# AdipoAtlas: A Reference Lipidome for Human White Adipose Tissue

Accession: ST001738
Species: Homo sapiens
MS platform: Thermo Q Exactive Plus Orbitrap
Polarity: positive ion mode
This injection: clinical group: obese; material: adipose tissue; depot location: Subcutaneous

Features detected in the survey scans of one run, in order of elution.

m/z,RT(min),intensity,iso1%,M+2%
211.013,7.22,9.3e5,-,-
357.093,7.22,4.5e5,-,-
583.052,7.22,4.1e5,80,-
189.074,7.22,2.9e5,-,-
341.119,7.23,2.8e6,14,-
342.213,7.23,2.8e6,15,-
335.111,7.23,1.8e6,19,7
335.102,7.23,8.3e5,21,14
167.049,7.23,3.7e5,-,-
346.713,7.23,2.8e5,45,-
531.818,7.23,2.8e5,-,-
807.519,7.24,8.9e5,78,-
158.154,7.24,8.2e5,-,-
177.055,7.24,6.0e5,-,-
509.313,7.24,3.6e5,-,-
376.729,7.24,3.3e5,-,-
613.360,7.24,2.5e5,-,-
233.915,7.24,2.4e5,18,-
808.522,7.26,3.3e5,-,-
544.358,7.27,7.2e5,-,-
545.027,7.27,3.3e5,-,-
170.129,7.27,4.8e5,-,-
598.062,7.27,2.7e5,-,-
159.970,7.28,2.1e6,-,-
211.013,7.28,9.6e5,6,-
398.202,7.29,3.2e5,26,-
433.296,7.31,3.6e5,43,-
403.158,7.31,2.3e5,-,-
544.692,7.33,5.3e5,-,-
588.384,7.37,6.5e5,-,-
851.545,7.37,5.0e5,82,-
203.996,7.37,4.2e5,-,-
573.709,7.38,9.4e5,90,-
650.440,7.38,6.3e5,38,9
838.687,7.38,3.1e5,23,-
427.328,7.40,4.7e5,48,-
564.822,7.40,3.6e5,-,-
475.307,7.40,3.0e5,58,-
574.712,7.40,2.4e5,-,-
801.685,7.40,2.3e5,-,-
568.377,7.44,2.5e5,-,-
533.341,7.46,3.6e5,55,-
789.685,7.47,1.5e6,51,13
788.673,7.47,4.2e5,-,-
817.716,7.47,3.7e5,69,16
803.701,7.47,2.8e5,63,-
759.638,7.47,2.4e5,31,-
496.305,7.47,8.3e5,49,-
214.085,7.48,5.9e5,-,-
588.718,7.50,6.1e5,-,-
442.229,7.50,2.4e5,-,-
568.711,7.51,2.8e5,-,-
597.728,7.53,2.8e5,-,-
562.846,7.54,2.5e6,-,-
761.654,7.54,1.0e6,50,-
851.641,7.54,8.7e5,-,-
849.625,7.54,7.6e5,48,-
839.701,7.54,5.9e5,55,-
731.607,7.54,4.9e5,-,-
184.073,7.56,6.2e5,-,-
434.298,7.56,3.2e5,66,-
417.323,7.57,3.3e5,49,-
425.312,7.58,2.0e6,59,-
825.685,7.58,6.4e5,58,-
735.629,7.58,3.9e5,16,-
575.351,7.58,2.7e5,49,-
849.682,7.58,2.4e5,-,-
831.652,7.59,4.9e5,100,-
518.281,7.59,2.9e5,-,-
426.821,7.59,1.7e6,-,-
852.644,7.60,5.1e5,-,-
427.322,7.60,4.2e5,-,-
553.831,7.60,3.0e5,-,-
832.656,7.61,5.8e5,-,-
829.532,7.61,5.4e5,93,-
911.653,7.61,2.6e5,45,-
821.651,7.62,7.5e5,67,-
559.033,7.62,7.2e5,-,-
797.654,7.63,1.2e6,49,-
841.716,7.63,9.8e5,50,-
419.311,7.63,4.6e5,50,-
203.419,7.63,2.5e5,-,-
833.159,7.64,4.8e5,33,-
719.606,7.64,4.7e5,45,-
435.306,7.64,4.7e5,63,-
418.832,7.64,2.9e5,-,-
818.642,7.66,2.9e5,90,-
418.331,7.66,4.0e5,-,-
412.304,7.67,1.2e6,48,-
210.059,7.67,9.7e5,-,-
214.095,7.67,4.3e5,-,-
372.273,7.67,4.1e5,33,-
783.638,7.68,2.0e6,52,-
807.635,7.68,1.8e6,46,-
727.574,7.68,1.0e6,40,-
455.309,7.68,2.6e5,46,-
589.053,7.69,3.5e5,-,-
175.985,7.70,1.2e6,-,-
771.638,7.70,1.1e6,-,-
874.060,7.70,3.4e5,55,-
